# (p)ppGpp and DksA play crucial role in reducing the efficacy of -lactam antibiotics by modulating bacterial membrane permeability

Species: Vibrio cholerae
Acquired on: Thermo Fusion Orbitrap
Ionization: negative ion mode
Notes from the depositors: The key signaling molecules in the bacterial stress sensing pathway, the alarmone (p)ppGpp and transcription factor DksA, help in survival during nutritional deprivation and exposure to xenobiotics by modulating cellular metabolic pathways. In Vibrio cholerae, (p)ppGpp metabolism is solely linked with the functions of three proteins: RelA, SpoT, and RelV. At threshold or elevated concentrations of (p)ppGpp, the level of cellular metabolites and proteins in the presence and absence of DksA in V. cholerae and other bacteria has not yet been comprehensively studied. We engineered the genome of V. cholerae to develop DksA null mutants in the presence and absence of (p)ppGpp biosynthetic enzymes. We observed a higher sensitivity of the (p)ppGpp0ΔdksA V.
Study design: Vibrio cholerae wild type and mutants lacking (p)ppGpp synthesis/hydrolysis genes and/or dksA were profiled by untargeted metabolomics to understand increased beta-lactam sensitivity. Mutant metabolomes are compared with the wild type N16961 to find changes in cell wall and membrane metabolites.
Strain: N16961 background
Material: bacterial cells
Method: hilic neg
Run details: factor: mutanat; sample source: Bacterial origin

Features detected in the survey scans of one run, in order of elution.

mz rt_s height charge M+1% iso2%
187.861 315 5.4e3 - - -
676.404 315 5.3e3 - - -
630.425 315 5.2e3 - - -
694.375 315 5.1e3 - - -
986.111 315 5.1e3 - - -
600.475 315 5.0e3 - - -
974.132 315 5.0e3 - - -
213.880 315 4.8e3 - - -
206.002 317 1.9e4 - - -
213.125 317 1.7e4 - - -
470.335 317 1.2e4 - - -
672.410 317 9.5e3 - - -
472.242 317 8.2e3 - - -
473.218 317 7.8e3 - - -
193.816 317 7.7e3 - - -
284.162 317 7.3e3 - - -
223.974 317 6.7e3 - - -
316.728 317 5.8e3 - - -
403.121 317 4.9e3 - - -
231.015 319 5.6e4 - - -
188.936 319 5.3e4 - - -
172.962 319 3.6e4 - - -
246.021 319 1.9e4 - - -
190.933 319 1.4e4 - - -
262.869 319 1.4e4 - - -
174.959 319 1.3e4 - - -
300.825 319 1.2e4 - - -
277.842 319 1.1e4 - - -
150.980 319 1.1e4 - - -
275.845 319 1.0e4 - - -
230.047 319 9.4e3 - - -
197.007 319 8.6e3 - - -
450.611 319 8.0e3 - - -
284.851 319 7.4e3 - - -
264.866 319 7.1e3 - - -
374.757 319 6.6e3 - - -
372.690 319 5.4e3 - - -
218.067 321 3.0e4 - - -
295.067 321 1.9e4 - - -
131.035 321 1.9e4 - - -
212.981 321 1.4e4 - - -
160.844 321 1.4e4 - - -
229.030 321 7.8e3 - - -
226.892 321 6.9e3 - - -
435.270 321 6.8e3 - - -
137.918 321 6.6e3 - - -
375.249 321 6.0e3 - - -
91.004 322 2.4e4 - - -
140.986 322 8.0e3 - - -
213.150 322 6.3e3 - - -
136.863 322 5.9e3 - - -
218.960 322 5.8e3 - - -
187.010 324 1.3e4 - - -
174.030 324 9.6e3 - - -
282.809 324 6.4e3 - - -
288.157 324 6.0e3 - - -
224.824 324 4.8e3 - - -
396.155 324 4.8e3 - - -
402.117 326 2.7e4 - - -
276.989 326 1.5e4 - - -
404.115 326 8.8e3 - - -
420.251 326 7.0e3 - - -
391.021 326 6.8e3 - - -
253.093 326 5.1e3 - - -
187.109 328 1.9e4 - - -
205.083 328 1.7e4 - - -
138.971 328 1.5e4 - - -
477.173 328 1.4e4 - - -
191.056 328 1.3e4 - - -
426.162 328 1.1e4 - - -
143.915 328 1.0e4 - - -
188.972 328 7.2e3 - - -
213.017 328 7.0e3 - - -
331.162 328 7.0e3 - - -
441.752 328 7.0e3 - - -
280.812 328 6.9e3 - - -
315.168 328 6.8e3 - - -
314.885 328 5.3e3 - - -
262.846 328 5.2e3 - - -
298.911 328 5.1e3 - - -
222.827 328 5.0e3 - - -
314.172 328 4.9e3 - - -
146.082 329 2.8e4 - - -
378.228 329 2.0e4 - - -
200.033 329 1.4e4 - - -
500.658 329 1.2e4 - - -
218.023 329 9.9e3 - - -
240.952 329 8.9e3 - - -
261.979 329 8.1e3 - - -
169.877 329 7.1e3 - - -
117.069 329 5.5e3 - - -
345.178 329 5.3e3 - - -
202.987 331 4.9e4 - - -
161.045 331 4.3e4 - - -
113.024 331 3.8e4 - - -
278.044 331 3.0e4 - - -
242.052 331 2.8e4 - - -
143.035 331 2.8e4 - - -
214.049 331 2.7e4 - - -
239.077 331 2.2e4 - - -
